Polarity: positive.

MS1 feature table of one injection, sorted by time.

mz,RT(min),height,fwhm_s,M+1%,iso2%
746.566,16.91,7.7e1,11,-,-
399.311,16.91,7.2e1,7,-,-
464.416,16.91,7.1e1,5,-,-
446.346,16.91,6.3e1,7,-,-
690.677,16.91,5.5e1,3,-,-
793.587,16.91,3.7e1,4,-,-
431.330,16.91,3.6e1,6,-,-
865.278,16.91,3.5e1,3,-,-
616.473,16.92,8.9e1,19,-,-
419.330,16.92,6.8e1,9,-,-
704.542,16.92,4.2e1,6,-,-
853.251,16.92,3.9e1,4,-,-
534.503,16.93,1.1e2,5,-,-
659.531,16.93,1.1e2,8,-,-
465.412,16.93,1.0e2,10,-,-
443.341,16.93,8.5e1,8,-,-
489.411,16.93,7.5e1,9,-,-
102.087,16.93,6.9e1,11,-,-
643.522,16.93,6.9e1,7,-,-
650.653,16.93,6.9e1,3,-,-
699.597,16.93,6.6e1,4,-,-
690.686,16.93,6.2e1,4,-,-
678.689,16.93,6.1e1,12,-,-
567.464,16.93,6.0e1,3,-,-
352.301,16.93,4.0e1,10,-,-
559.095,16.93,3.6e1,5,-,-
182.189,16.93,3.4e1,4,-,-
602.563,16.94,1.1e2,10,-,-
557.095,16.94,8.9e1,5,-,-
466.411,16.94,8.8e1,6,-,-
520.144,16.94,7.1e1,5,-,-
661.499,16.94,4.7e1,5,-,-
384.345,16.94,4.3e1,6,-,-
551.189,16.95,1.0e2,5,-,-
441.359,16.95,1.0e2,6,-,-
506.462,16.95,9.3e1,13,-,-
552.185,16.95,7.7e1,5,-,-
408.358,16.95,7.4e1,16,-,-
668.590,16.95,5.8e1,5,-,-
580.200,16.95,5.4e1,3,-,-
471.368,16.95,5.2e1,4,-,-
704.699,16.95,5.0e1,5,-,-
613.193,16.95,4.9e1,3,-,-
611.636,16.95,4.7e1,4,-,-
420.353,16.95,4.3e1,6,-,-
456.443,16.95,4.3e1,5,-,-
458.366,16.95,3.9e1,6,-,-
527.432,16.95,9.7e1,5,-,-
627.524,16.95,6.9e1,4,-,-
474.380,16.95,5.3e1,3,-,-
630.475,16.95,5.0e1,4,-,-
537.417,16.95,5.0e1,5,-,-
556.572,16.95,4.7e1,5,-,-
745.600,16.95,4.2e1,3,-,-
229.141,16.95,3.0e1,9,-,-
700.575,16.96,1.1e2,5,-,-
473.364,16.96,9.9e1,4,-,-
567.571,16.96,5.3e1,3,-,-
595.483,16.96,4.9e1,5,-,-
637.648,16.96,4.3e1,6,-,-
675.540,16.96,4.2e1,6,-,-
716.696,16.96,3.8e1,14,-,-
730.560,16.96,3.7e1,3,-,-
588.538,16.97,1.1e2,3,-,-
417.308,16.97,5.5e1,4,-,-
672.640,16.97,5.4e1,5,-,-
789.474,16.98,1.1e2,4,-,-
588.549,16.98,1.0e2,17,-,-
510.496,16.98,1.0e2,10,-,-
630.597,16.98,8.9e1,19,-,-
569.464,16.98,7.6e1,3,-,-
747.544,16.98,7.1e1,3,-,-
486.393,16.98,6.3e1,10,-,-
847.574,16.98,5.3e1,3,-,-
434.369,16.98,4.9e1,9,-,-
744.441,16.98,4.3e1,3,-,-
698.449,16.99,1.0e2,3,-,-
720.429,16.99,8.5e1,4,-,-
405.311,16.99,7.1e1,4,-,-
712.627,16.99,5.5e1,3,-,-
793.576,16.99,5.1e1,5,-,-
717.564,16.99,4.8e1,11,-,-
611.624,16.99,4.7e1,3,-,-
322.294,16.99,3.9e1,12,-,-
501.405,17.00,9.8e1,22,-,-
492.440,17.00,9.8e1,10,-,-
451.388,17.00,8.9e1,3,-,-
703.409,17.00,7.0e1,2,-,-
313.233,17.00,6.2e1,5,-,-
533.362,17.00,4.9e1,3,-,-
749.541,17.00,4.5e1,5,-,-
504.436,17.01,8.7e1,9,-,-
532.485,17.01,7.6e1,4,-,-
645.500,17.01,5.1e1,2,-,-
745.572,17.01,4.9e1,3,-,-
704.532,17.01,5.7e1,4,-,-
763.525,17.01,3.6e1,8,-,-
527.427,17.02,1.0e2,4,-,-
716.231,17.02,7.7e1,3,-,-
718.235,17.02,5.4e1,3,-,-
706.713,17.02,4.7e1,11,-,-
613.185,17.02,4.7e1,7,-,-
437.377,17.03,1.0e2,15,-,-
664.657,17.03,7.9e1,3,-,-
535.497,17.03,6.9e1,4,-,-
625.505,17.03,6.3e1,4,-,-
377.308,17.03,5.7e1,6,-,-
402.295,17.03,5.7e1,12,-,-
646.620,17.04,1.1e2,12,-,-
643.546,17.04,9.5e1,6,-,-
544.464,17.04,9.2e1,5,-,-
545.452,17.04,8.9e1,5,-,-
663.475,17.04,8.0e1,19,-,-
674.652,17.04,7.7e1,4,-,-
744.581,17.04,7.4e1,18,-,-
395.337,17.04,6.8e1,9,-,-
699.603,17.04,6.7e1,3,-,-
663.652,17.04,5.5e1,9,-,-
534.495,17.05,1.1e2,8,-,-
505.436,17.05,1.1e2,10,-,-
463.392,17.05,9.7e1,9,-,-
638.649,17.05,8.9e1,9,-,-
621.609,17.05,8.6e1,6,-,-
624.650,17.05,8.5e1,6,-,-
635.630,17.05,7.7e1,7,-,-
488.394,17.05,6.8e1,10,-,-
525.424,17.05,6.8e1,6,-,-
553.456,17.05,6.7e1,4,-,-
669.566,17.05,6.6e1,7,-,-
553.549,17.05,6.5e1,7,-,-
383.328,17.05,5.9e1,9,-,-
291.255,17.05,5.9e1,3,-,-
927.273,17.05,5.6e1,7,-,-
718.567,17.05,5.4e1,4,-,-
541.552,17.05,4.5e1,4,-,-
690.538,17.05,4.3e1,3,-,-
389.286,17.05,3.9e1,6,-,-
251.186,17.05,3.5e1,3,-,-
508.480,17.06,1.1e2,14,-,-
423.351,17.06,8.9e1,5,-,-
521.467,17.06,8.5e1,3,-,-
394.335,17.06,8.2e1,9,-,-
471.373,17.06,6.6e1,7,-,-
322.304,17.06,6.3e1,5,-,-
680.693,17.06,5.5e1,5,-,-
431.341,17.06,5.0e1,7,-,-
702.694,17.06,4.6e1,7,-,-
528.556,17.06,3.5e1,4,-,-
730.707,17.06,3.3e1,4,-,-
598.503,17.06,9.4e1,6,-,-
464.404,17.06,9.4e1,5,-,-
790.594,17.06,8.4e1,6,-,-
425.372,17.06,8.4e1,19,-,-
703.548,17.06,7.9e1,21,-,-
551.538,17.06,7.7e1,4,-,-
392.301,17.06,7.6e1,8,-,-
924.275,17.06,7.6e1,4,77,93
660.650,17.06,7.5e1,4,-,-
533.473,17.06,7.0e1,7,-,-
367.314,17.06,6.1e1,11,-,-
609.510,17.06,5.4e1,4,-,-
384.354,17.06,4.9e1,4,-,-
724.656,17.06,4.1e1,3,-,-
635.434,17.06,3.8e1,3,-,-
432.349,17.06,3.4e1,3,-,-
532.469,17.07,1.1e2,3,-,-
467.425,17.07,1.0e2,6,-,-
476.409,17.07,9.6e1,5,-,-
478.423,17.07,9.4e1,11,-,-
613.513,17.07,8.9e1,10,-,-
450.397,17.07,8.7e1,21,-,-
567.469,17.07,8.6e1,5,-,-
678.681,17.07,7.6e1,19,-,-
523.411,17.07,7.6e1,4,-,-
448.380,17.07,7.2e1,11,-,-
788.612,17.07,5.4e1,8,-,-
954.641,17.07,4.7e1,8,-,-
349.287,17.07,4.5e1,5,-,-
598.624,17.07,4.3e1,8,-,-
742.581,17.07,4.2e1,3,-,-
543.447,17.08,1.1e2,6,-,-
477.410,17.08,1.1e2,42,-,-
518.456,17.08,9.9e1,6,-,-
516.438,17.08,8.6e1,7,-,-
581.583,17.08,8.5e1,8,-,-
312.327,17.08,7.6e1,4,-,-
533.483,17.08,7.5e1,4,-,-
381.319,17.08,7.3e1,28,-,-
655.552,17.08,6.9e1,4,-,-
426.397,17.08,4.8e1,5,-,-
511.507,17.08,4.6e1,5,-,-
688.509,17.08,4.5e1,9,-,-
709.573,17.08,4.3e1,3,-,-
331.205,17.08,3.4e1,6,-,-
492.438,17.09,1.1e2,10,-,-
700.561,17.09,1.1e2,5,-,-
526.537,17.09,1.0e2,32,-,-
545.469,17.09,9.3e1,4,-,-
429.319,17.09,8.0e1,5,-,-
525.507,17.09,7.2e1,6,-,-
583.603,17.09,6.4e1,20,-,-
689.530,17.09,6.1e1,4,-,-
291.251,17.09,5.7e1,12,-,-
667.551,17.09,4.7e1,8,-,-
556.579,17.09,4.4e1,9,-,-
341.939,17.09,3.9e1,4,-,-
528.544,17.09,3.6e1,5,-,-
662.648,17.10,1.1e2,16,-,-
616.579,17.10,1.1e2,7,-,-
506.455,17.10,1.1e2,6,-,-
411.357,17.10,8.3e1,23,-,-
533.372,17.10,8.0e1,8,-,-
421.349,17.10,7.6e1,9,-,-
399.301,17.10,7.3e1,3,-,-
716.555,17.10,6.5e1,14,-,-
672.640,17.10,5.6e1,3,-,-
472.376,17.10,5.4e1,4,-,-
679.456,17.10,4.4e1,5,-,-
384.345,17.10,4.3e1,10,-,-
515.424,17.11,1.0e2,22,-,-
380.326,17.11,9.3e1,12,-,-
621.618,17.11,7.9e1,4,-,-
672.536,17.11,7.4e1,3,-,-
392.295,17.11,6.8e1,5,-,-
547.490,17.11,6.7e1,4,-,-
547.390,17.11,6.6e1,5,-,-
565.456,17.11,6.6e1,5,-,-
647.623,17.11,6.1e1,5,-,-
793.568,17.11,5.3e1,7,-,-
182.191,17.11,4.3e1,18,-,-
363.301,17.11,4.2e1,13,-,-
639.661,17.11,3.8e1,7,-,-
625.661,17.11,3.5e1,6,-,-
789.622,17.11,3.3e1,3,-,-
543.449,17.12,1.1e2,7,-,-
659.526,17.12,1.1e2,4,-,-
422.369,17.12,7.6e1,17,-,-
553.450,17.12,6.9e1,5,-,-
539.529,17.12,6.6e1,4,-,-
368.308,17.12,6.5e1,6,-,-
611.628,17.12,5.6e1,10,-,-
647.638,17.12,4.8e1,5,-,-
352.308,17.12,4.8e1,10,-,-
695.590,17.12,4.4e1,6,-,-
427.297,17.12,4.2e1,7,-,-
664.486,17.12,3.4e1,6,-,-
251.186,17.12,3.2e1,5,-,-
491.424,17.12,1.1e2,10,-,-
495.458,17.12,9.5e1,4,-,-
595.511,17.12,7.9e1,4,-,-
500.414,17.12,7.6e1,6,-,-
462.397,17.12,7.0e1,17,-,-
697.580,17.12,5.9e1,9,-,-
654.556,17.12,5.6e1,5,-,-
426.395,17.12,5.4e1,10,-,-
638.519,17.12,5.0e1,7,-,-
480.432,17.13,1.1e2,6,-,-
532.480,17.13,1.0e2,5,-,-
521.477,17.13,9.4e1,7,-,-
581.578,17.13,9.3e1,4,-,-
644.613,17.13,8.9e1,6,-,-
437.374,17.13,8.7e1,4,-,-
435.367,17.13,8.5e1,20,-,-
641.530,17.13,7.8e1,8,-,-
395.340,17.13,7.6e1,6,-,-
688.527,17.13,6.2e1,7,-,-
569.583,17.13,6.0e1,6,-,-
653.529,17.13,5.3e1,4,-,-
103.960,17.13,4.9e1,7,-,-
393.315,17.14,1.1e2,4,-,-
443.339,17.14,9.5e1,11,-,-
407.330,17.14,8.8e1,6,-,-
664.670,17.14,8.7e1,9,-,-
541.440,17.14,8.6e1,7,-,-
674.649,17.14,8.0e1,3,-,-
641.540,17.14,8.0e1,5,-,-
553.547,17.14,6.2e1,3,-,-
406.337,17.14,6.0e1,4,-,-
704.708,17.14,5.9e1,10,-,-
702.684,17.14,5.5e1,7,-,-
434.375,17.14,4.8e1,3,-,-
691.685,17.14,4.3e1,4,-,-
229.144,17.14,4.1e1,6,-,-
708.736,17.14,3.7e1,8,-,-
518.453,17.15,1.1e2,4,-,-
585.477,17.15,1.0e2,6,-,-
501.407,17.15,1.0e2,21,-,-
698.618,17.15,9.6e1,3,-,-
638.650,17.15,8.7e1,7,-,-
598.517,17.15,8.4e1,5,-,-
678.689,17.15,6.9e1,3,-,-
652.672,17.15,6.9e1,24,-,-
645.503,17.15,6.5e1,4,-,-
666.679,17.15,6.4e1,4,-,-
383.328,17.15,6.1e1,4,-,-
354.289,17.15,6.0e1,3,-,-
716.567,17.15,6.0e1,4,-,-
511.396,17.15,5.3e1,6,-,-
716.708,17.15,4.6e1,7,-,-
558.489,17.16,1.1e2,18,-,-
449.381,17.16,1.1e2,40,-,-
379.302,17.16,1.0e2,9,-,-
540.542,17.16,9.9e1,3,-,-
217.105,17.16,8.9e1,32,-,-
439.388,17.16,8.7e1,17,-,-
502.416,17.16,8.6e1,12,-,-
411.360,17.16,7.8e1,3,-,-
732.575,17.16,5.8e1,9,-,-
751.535,17.16,5.8e1,6,-,-
383.332,17.16,5.6e1,10,-,-
433.351,17.16,5.5e1,20,-,-
607.499,17.16,5.2e1,5,-,-
710.623,17.16,5.0e1,5,-,-
430.330,17.16,4.7e1,5,-,-
692.703,17.16,4.6e1,4,-,-
369.318,17.16,4.3e1,8,-,-
665.689,17.16,3.7e1,5,-,-
765.542,17.16,3.7e1,4,-,-
555.461,17.17,9.1e1,4,-,-
435.361,17.17,7.1e1,4,-,-
539.536,17.17,7.0e1,3,-,-
403.302,17.17,6.8e1,16,-,-
680.706,17.17,4.8e1,9,-,-
541.554,17.17,4.1e1,9,-,-
514.534,17.17,4.0e1,4,-,-
537.503,17.17,1.1e2,5,-,-
503.424,17.17,1.0e2,3,-,-
437.381,17.17,8.9e1,5,-,-
368.304,17.17,6.0e1,7,-,-
756.610,17.17,4.7e1,3,-,-
215.127,17.17,4.5e1,11,-,-
398.359,17.17,4.2e1,5,-,-
624.636,17.18,1.1e2,14,-,-
504.435,17.18,9.2e1,6,-,-
658.621,17.18,7.9e1,5,-,-
611.185,17.18,6.1e1,4,-,-
481.444,17.19,1.0e2,7,-,-
408.360,17.19,9.3e1,9,-,-
591.564,17.19,9.1e1,6,-,-
593.588,17.19,8.3e1,7,-,-
700.564,17.19,8.2e1,6,-,-
405.318,17.19,8.0e1,19,-,-
474.390,17.19,7.9e1,8,-,-
581.476,17.19,7.4e1,6,-,-
596.493,17.19,6.0e1,7,-,-
555.568,17.19,5.7e1,11,-,-
790.595,17.19,5.6e1,16,-,-
427.306,17.19,4.2e1,5,-,-
490.346,17.19,3.1e1,4,-,-
466.418,17.20,1.1e2,9,-,-
393.318,17.20,1.0e2,7,-,-
577.546,17.20,9.6e1,5,-,-
394.340,17.20,9.5e1,11,-,-
644.497,17.20,7.9e1,11,-,-
512.521,17.20,7.7e1,12,-,-
421.345,17.20,7.5e1,16,-,-
688.669,17.20,7.0e1,10,-,-
476.413,17.20,6.8e1,5,-,-
660.499,17.20,6.3e1,7,-,-
649.643,17.20,6.2e1,10,-,-
747.577,17.20,5.9e1,7,-,-
689.531,17.20,5.5e1,8,-,-
584.618,17.20,4.4e1,8,-,-
621.409,17.20,3.8e1,3,-,-
495.446,17.21,9.8e1,4,-,-
698.604,17.21,9.1e1,9,-,-
621.607,17.21,8.9e1,7,-,-
660.649,17.21,8.3e1,4,-,-
523.491,17.21,8.3e1,10,-,-
509.478,17.21,7.8e1,13,-,-
397.338,17.21,7.5e1,15,-,-
704.554,17.21,6.2e1,6,-,-
472.373,17.21,5.8e1,11,-,-
582.487,17.21,5.4e1,4,-,-
511.493,17.21,5.4e1,10,-,-
730.563,17.21,4.8e1,4,-,-
398.365,17.21,3.9e1,6,-,-
507.455,17.22,1.1e2,17,-,-
703.544,17.22,7.6e1,4,-,-
690.687,17.22,7.2e1,12,-,-
683.574,17.22,6.9e1,4,-,-
457.349,17.22,6.8e1,16,-,-
661.505,17.22,5.3e1,3,-,-
691.700,17.22,3.4e1,5,-,-
644.605,17.23,1.0e2,10,-,-
581.589,17.23,8.6e1,5,-,-
659.516,17.23,8.2e1,4,-,-
699.593,17.23,7.9e1,13,-,-
746.564,17.23,7.8e1,6,-,-
462.399,17.23,6.8e1,4,-,-
671.578,17.23,6.8e1,6,-,-
629.582,17.23,5.5e1,3,-,-
291.255,17.23,4.8e1,16,-,-
349.294,17.23,4.6e1,3,-,-
434.371,17.23,4.1e1,6,-,-
679.691,17.23,3.6e1,6,-,-
650.535,17.23,3.6e1,4,-,-
437.376,17.23,9.0e1,11,-,-
533.475,17.23,8.3e1,4,-,-
408.355,17.23,8.3e1,6,-,-
